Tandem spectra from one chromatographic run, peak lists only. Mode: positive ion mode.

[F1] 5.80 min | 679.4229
tall (over 33%) | 677.3965; 679.4247
medium (8 to 33%) | 96.0859; 100.0718; 153.0944; 163.1181; 176.0417; 181.0851; 184.0733; 193.1277; 209.0783; 210.1605; 221.0264; 221.1133; 231.1204; 267.0919; 284.1652; 393.2195; 457.2261; 465.2889; 477.2794; 537.3522; 597.9394; 643.4490; 676.4299; 677.3412
short (up to 8%) | 439.1964; 638.3672

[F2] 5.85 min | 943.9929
tall (over 33%) | 943.9893
medium (8 to 33%) | 107.0855; 223.1267; 225.1709; 227.1283; 281.1475; 299.1269; 301.1820; 316.1837; 337.1971; 343.1714; 348.9786; 369.2286; 393.2142; 399.0999; 429.2694; 467.2815; 496.3434; 505.0208; 612.3021; 617.4059; 623.3390; 644.1706; 651.3209; 706.2235; 867.6563; 926.5939; 940.6046

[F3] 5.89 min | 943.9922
tall (over 33%) | 943.9932
medium (8 to 33%) | 97.0295; 179.1021; 215.1243; 233.0209; 241.0611; 241.0894; 293.1368; 297.1320; 379.2180; 412.2211; 419.0722; 443.2560; 473.2160; 478.2483; 529.3702; 531.3612; 539.2126; 593.3114; 646.4233; 650.2742; 684.3826; 754.4028; 761.3085; 780.3335; 795.4031; 873.5248; 941.5687

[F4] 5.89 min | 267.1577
tall (over 33%) | 267.1557
medium (8 to 33%) | 167.1390; 193.1191; 193.1927; 209.1448; 238.1907; 249.1442; 249.2245; 262.0801
short (up to 8%) | 223.1864; 250.2233

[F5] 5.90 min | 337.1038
tall (over 33%) | 337.1036
medium (8 to 33%) | 83.0684; 137.0909; 143.0923; 187.0621; 239.1577; 251.1250; 315.0475; 315.1836; 335.2377
short (up to 8%) | 195.0459; 197.1269; 242.1815; 265.2018; 282.1966; 291.1174; 293.1685; 309.1660; 321.2419; 335.1778

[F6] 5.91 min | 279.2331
tall (over 33%) | 279.2367
medium (8 to 33%) | 79.0557; 81.0730; 95.0899; 96.0891; 99.0435; 107.0872; 109.0977; 135.1237; 151.1508; 163.1106; 169.1158; 201.1693; 209.1626; 217.1967; 219.1735; 219.2096; 222.1237; 223.1658; 256.1181; 261.2266; 262.2171
short (up to 8%) | 161.1338; 179.1423; 179.1804; 219.1128; 245.2204; 263.2377

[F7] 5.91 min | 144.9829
tall (over 33%) | 121.9673; 144.9806
medium (8 to 33%) | 131.9654
short (up to 8%) | 122.9659

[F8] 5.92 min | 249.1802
tall (over 33%) | 189.1333; 193.1213; 233.0860; 233.1498; 245.0956
medium (8 to 33%) | 133.0958; 177.0757; 194.1256; 208.0008

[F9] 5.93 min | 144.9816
tall (over 33%) | 121.9668; 144.9784
medium (8 to 33%) | 84.0814
short (up to 8%) | 85.0540; 122.9702; 131.9559; 131.9726

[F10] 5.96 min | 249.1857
tall (over 33%) | 249.1895
medium (8 to 33%) | 125.0884; 193.1285; 194.1173
short (up to 8%) | 201.0814

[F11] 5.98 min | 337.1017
tall (over 33%) | 121.0954; 151.1142; 165.1000; 187.1111; 277.0673; 277.2015; 293.1638; 295.1287; 309.2484; 317.2020; 335.1798; 335.2532
medium (8 to 33%) | 277.1692; 277.3125

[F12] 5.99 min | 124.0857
tall (over 33%) | 124.0847
medium (8 to 33%) | 113.9645

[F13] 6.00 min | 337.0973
tall (over 33%) | 337.0998
medium (8 to 33%) | 143.0955; 185.0997; 193.0548; 203.1205; 209.1128; 222.0912; 235.0964; 247.1510; 257.2310; 274.1019; 277.0833; 279.1434; 315.1777; 335.2133
short (up to 8%) | 220.1439; 221.1306; 299.1683

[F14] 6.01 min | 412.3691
tall (over 33%) | 272.2502; 312.2896; 412.3747
medium (8 to 33%) | 97.0568; 99.0766; 142.9498; 150.1074; 161.0935; 191.0846; 209.1819; 211.1382; 229.0996; 255.2256; 256.2346; 273.2499; 279.1458; 291.1654; 297.2334; 307.1986; 311.1939; 329.1180; 355.1295; 370.8497; 371.1715; 383.1440; 396.3360
short (up to 8%) | 172.9526; 410.2980

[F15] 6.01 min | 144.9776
tall (over 33%) | 121.9612
medium (8 to 33%) | 102.0708; 103.9490; 122.9688; 132.9538

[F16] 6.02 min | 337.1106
tall (over 33%) | 113.0619; 163.1324; 189.0808; 191.0807; 195.1413; 221.0421; 249.1431; 283.1518; 307.0590; 311.1746; 317.1726; 319.2228; 335.1751; 335.2319
medium (8 to 33%) | 207.1232; 243.0756

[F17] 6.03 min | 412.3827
tall (over 33%) | 412.3860
medium (8 to 33%) | 107.0658; 121.1044; 159.0749; 179.0942; 184.0714; 196.9720; 237.0010; 255.1345; 255.2042; 255.2258; 256.1888; 256.2182; 272.2556; 273.2610; 281.1474; 312.1584; 312.2548; 312.2979; 313.2914; 329.0613; 395.2736
short (up to 8%) | 99.8834; 393.2449

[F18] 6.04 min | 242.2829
tall (over 33%) | 242.2799
short (up to 8%) | 85.1017; 89.0515; 101.0561; 125.1320; 135.1219; 183.1532; 201.1766; 205.2090; 225.1837; 227.1499

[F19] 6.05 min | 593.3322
tall (over 33%) | 132.0505; 159.0829; 165.0839; 171.0908; 185.0993; 192.0571; 249.1193; 261.1631; 263.1584; 297.0988; 310.1790; 317.1631; 351.1783; 359.1241; 377.1902; 395.1797; 400.1924; 407.2050; 421.2026; 427.1057; 447.2586; 467.9319; 571.4214; 577.3455; 590.3069; 591.3092; 591.3456; 591.3784

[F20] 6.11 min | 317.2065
tall (over 33%) | 109.0559; 137.0947; 151.0637; 239.2331; 241.1490; 245.1033; 245.2235; 263.0106; 269.1920; 275.1630; 277.2212

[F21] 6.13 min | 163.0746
tall (over 33%) | 163.0717
medium (8 to 33%) | 105.0297
short (up to 8%) | 139.9742

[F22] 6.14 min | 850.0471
tall (over 33%) | 808.0037; 850.0398
medium (8 to 33%) | 111.0851; 185.1531; 287.1433; 346.9758; 365.1344; 385.1195; 392.2047; 409.9554; 421.9941; 454.2549; 461.9805; 495.9770; 503.9762; 511.2940; 538.3196; 543.9459; 563.9797; 617.2691; 675.9695; 695.9545; 807.8864; 809.0593; 829.5156; 847.4301; 847.4753; 848.4093

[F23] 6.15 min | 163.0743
tall (over 33%) | 105.0304; 163.0707
medium (8 to 33%) | 106.0344; 121.9553
short (up to 8%) | 95.0468

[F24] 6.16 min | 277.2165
tall (over 33%) | 95.0502; 125.0947; 151.1083; 161.1203; 165.1200; 207.1209; 209.0915; 217.1283; 220.9921; 228.2033; 231.1933; 273.1239
medium (8 to 33%) | 135.1125

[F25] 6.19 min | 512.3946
tall (over 33%) | 312.2864
medium (8 to 33%) | 119.0445; 143.1046; 160.1142; 161.1407; 171.0936; 181.0891; 208.1154; 235.1295; 242.2682; 314.2731; 323.2843; 329.2880; 332.2447; 337.0375; 338.2878; 365.1254; 394.3844; 395.3659; 429.3074; 430.3143; 453.2523; 481.3241; 491.3578; 496.3717; 510.3195
short (up to 8%) | 215.0527; 313.2788

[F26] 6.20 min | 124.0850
tall (over 33%) | 123.9575; 124.0835

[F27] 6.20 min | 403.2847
tall (over 33%) | 403.2812
medium (8 to 33%) | 157.1031; 161.0749; 163.0944; 202.1536; 243.1552; 252.1208; 261.1377; 299.0323; 305.2003; 331.2241; 337.1089; 340.1682; 356.2786; 367.1337; 401.2279; 401.2568

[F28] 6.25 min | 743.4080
tall (over 33%) | 483.3639
medium (8 to 33%) | 189.1116; 313.2726; 484.3701; 741.3755
short (up to 8%) | 125.0942; 171.0999; 172.1135; 203.1281; 227.1313; 245.1404; 295.2210; 337.1047; 403.2506; 485.3749; 569.3400; 573.3493; 574.3527; 623.3777; 723.4254; 741.4312; 743.4122

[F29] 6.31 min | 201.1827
tall (over 33%) | 201.1806
medium (8 to 33%) | 172.9015; 181.1503
short (up to 8%) | 95.0889; 117.0893; 127.0519; 139.1084; 158.9614; 177.9629; 183.1695

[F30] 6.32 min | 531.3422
tall (over 33%) | 97.0990; 125.0989; 189.1088; 247.1385; 277.1726; 371.2228; 371.2405; 387.2359; 513.3417; 513.3869; 514.3564; 529.3680; 531.3491
medium (8 to 33%) | 89.0607; 98.1022; 107.0793; 139.1088; 190.1155; 227.1238; 247.0858; 317.1830; 353.2389; 372.2350; 374.2401; 386.2637; 437.2221; 515.3456; 528.3601

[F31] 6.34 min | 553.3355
tall (over 33%) | 95.0743; 95.0849; 99.0748; 121.9610; 123.1087; 177.1197; 222.1035; 239.1162; 244.1202; 245.1325; 261.0361; 263.0829; 263.2429; 267.1514; 291.2002; 291.2320; 292.1349; 299.1482; 328.1725; 335.2222; 343.2445; 395.2503; 409.2204; 437.2274; 455.2746; 532.4318; 551.3174; 551.3578

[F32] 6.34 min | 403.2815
tall (over 33%) | 124.0846; 187.9998; 208.1049; 216.0193; 231.0342; 233.1169; 287.1945; 319.1646; 330.0888; 344.2084; 347.1918; 359.2550; 380.1856; 386.2805

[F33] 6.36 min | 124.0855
tall (over 33%) | 124.0872
medium (8 to 33%) | 123.0809; 123.1170; 123.9644

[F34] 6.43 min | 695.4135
tall (over 33%) | 161.1267; 163.1130; 167.9186; 175.0964; 197.0732; 209.0300; 209.0815; 211.1307; 212.0793; 215.1234; 226.1631; 227.1256; 233.1049; 251.1217; 303.1168; 320.1914; 334.1717; 335.2139; 354.1699; 359.1184; 539.3130; 551.2656; 581.3765; 649.4193; 676.4448; 692.4415; 693.3840; 693.4706

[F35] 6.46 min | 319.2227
tall (over 33%) | 151.1004; 283.2655; 317.1361; 317.1809

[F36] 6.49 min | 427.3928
tall (over 33%) | 324.3242
medium (8 to 33%) | 130.0816; 159.1153; 217.1534; 325.3212; 373.2706; 373.3033; 406.1896; 425.2822
short (up to 8%) | 128.0668; 161.0934; 251.1661; 284.1736; 387.1826; 409.2423; 424.3156

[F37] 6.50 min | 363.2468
tall (over 33%) | 363.2453
medium (8 to 33%) | 176.1093; 237.1241; 259.2051; 277.1102; 291.2653; 312.0760; 323.1339; 346.2357; 361.1451; 361.2710
short (up to 8%) | 298.7133; 317.2087; 361.1779

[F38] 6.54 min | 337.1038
tall (over 33%) | 116.0728; 123.0827; 175.0849; 198.1816; 201.1077; 213.1074; 285.1545; 293.0930; 313.1485; 313.2026; 335.1834; 335.2505
medium (8 to 33%) | 177.9049

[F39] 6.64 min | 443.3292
tall (over 33%) | 443.3328
medium (8 to 33%) | 109.0980; 161.0993; 181.1222; 197.1233; 201.1697; 289.2125; 409.2914; 424.3351; 425.2664; 441.3401
short (up to 8%) | 249.1448; 317.0408; 342.3297; 385.3842; 393.9864; 420.2091; 423.7634; 426.2962; 440.4223; 441.4075; 441.4360

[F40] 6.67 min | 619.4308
tall (over 33%) | 619.4371
medium (8 to 33%) | 151.1093; 159.1138; 165.0907; 189.1139; 195.1044; 198.1359; 219.1038; 275.1217; 307.2742; 313.1772; 333.9453; 339.2510; 346.1337; 407.2883; 519.9949; 540.0062; 573.4114; 602.3779; 617.3679
short (up to 8%) | 137.0553; 167.1418; 317.0818; 369.2050; 369.2391; 403.2442; 417.3238; 456.3599

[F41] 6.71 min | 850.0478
tall (over 33%) | 807.9922; 850.0479
medium (8 to 33%) | 97.0991; 173.1404; 189.0131; 195.1041; 225.0208; 227.1231; 267.0792; 330.9574; 331.1534; 358.9446; 370.2143; 403.9443; 421.2106; 427.1992; 431.0581; 471.9492; 493.9629; 549.3759; 555.5270; 563.9618; 580.3008; 649.3937; 675.9829; 809.0115; 810.0227; 847.4756

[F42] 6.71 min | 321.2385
tall (over 33%) | 321.2431
medium (8 to 33%) | 97.1010; 161.0956; 225.1888; 234.1482; 281.2439; 303.1603; 305.1403; 319.1796; 319.2160

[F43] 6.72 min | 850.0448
tall (over 33%) | 807.9953; 850.0512
medium (8 to 33%) | 149.0555; 158.0660; 171.1024; 189.1100; 191.0996; 227.1289; 236.9543; 238.9575; 247.1600; 317.2097; 334.1049; 349.1926; 359.1793; 415.2195; 436.9518; 564.3259; 575.1977; 622.4094; 625.3861; 655.9737; 675.9973; 737.3325; 809.0012; 847.4493; 847.5175; 847.6208

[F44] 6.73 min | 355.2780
tall (over 33%) | 355.2776
medium (8 to 33%) | 95.0481; 315.1883; 331.2978; 332.3011
short (up to 8%) | 97.1006; 181.1380; 275.2664; 313.2899; 320.2187; 350.3231; 351.1831; 353.2206

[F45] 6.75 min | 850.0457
tall (over 33%) | 808.0062; 850.0468
medium (8 to 33%) | 179.1069; 182.0765; 189.1239; 209.1291; 211.1371; 275.1909; 277.2129; 291.1179; 353.3015; 388.2722; 451.9518; 453.2243; 479.2686; 491.3181; 527.3228; 545.3406; 608.3306; 675.9871; 808.9921; 846.5065; 847.4174; 847.5084
short (up to 8%) | 276.8988; 563.9810; 590.4861; 835.4705

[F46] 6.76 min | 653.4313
tall (over 33%) | 95.0515; 117.0711; 125.0569; 163.1141; 167.1080; 175.1432; 184.0726; 207.1128; 252.1186; 279.2315; 284.1732; 293.1616; 299.0520; 319.2119; 340.1735; 343.2202; 351.0836; 363.1250; 422.3477; 475.3254; 495.3385; 498.3651; 507.3790; 509.2740; 633.4471; 650.4239; 651.4259; 651.4611

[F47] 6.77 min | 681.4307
tall (over 33%) | 681.4291
short (up to 8%) | 159.1140; 177.1224; 183.0991; 186.1313; 206.2010; 213.1158; 241.0913; 263.2216; 274.1906; 289.1536; 319.1848; 325.2064; 371.2576; 407.2118; 439.3014; 452.3158; 469.3462; 470.3510; 493.3172; 505.3073; 519.3242; 575.8406; 650.1791; 662.4123; 663.4157; 679.3871; 679.4453

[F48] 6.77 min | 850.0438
tall (over 33%) | 808.0036; 850.0402
medium (8 to 33%) | 149.0545; 210.9197; 227.9268; 244.2095; 307.1446; 321.2368; 355.1411; 451.9588; 479.3868; 505.3594; 524.9662; 661.4822; 847.4651; 847.5702; 848.4852; 848.5436
short (up to 8%) | 85.0672; 143.1039; 231.1414; 282.1473; 350.1981; 388.3968; 656.9908; 699.3448; 808.5026; 809.0214

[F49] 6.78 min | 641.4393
tall (over 33%) | 241.1538; 623.4338; 641.4367
medium (8 to 33%) | 123.1162; 137.1290; 155.1403; 161.0950; 164.1129; 173.0949; 187.1086; 195.0800; 195.1198; 201.0957; 231.1745; 232.1745; 235.1435; 259.1659; 367.2127; 417.3148; 430.1712; 435.3193; 453.3371; 454.3397; 485.3216; 523.3440; 585.4155; 613.4602; 639.4186

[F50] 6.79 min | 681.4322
tall (over 33%) | 681.4348
short (up to 8%) | 167.1054; 189.1179; 227.1247; 230.1018; 239.1854; 276.2024; 277.2304; 327.2356; 352.2509; 365.1307; 383.2117; 446.3327; 453.2910; 475.3070; 484.3131; 489.3081; 493.3315; 509.3255; 525.3320; 561.3583; 620.4168; 625.3611; 647.4172; 664.4438; 678.4461; 679.3940; 679.4359

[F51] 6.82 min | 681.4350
tall (over 33%) | 681.4332
medium (8 to 33%) | 493.3216; 679.4401
short (up to 8%) | 153.0962; 167.1088; 181.0809; 197.1135; 205.1139; 211.0872; 227.1292; 249.1480; 263.2068; 291.1671; 314.1728; 316.1904; 322.2391; 337.2303; 339.1618; 339.1940; 367.2674; 435.3031; 445.1385; 491.2656; 491.3394; 541.3346; 664.4543; 678.5007; 679.3846

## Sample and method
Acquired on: maXis
Run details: run type: blank
Dataset: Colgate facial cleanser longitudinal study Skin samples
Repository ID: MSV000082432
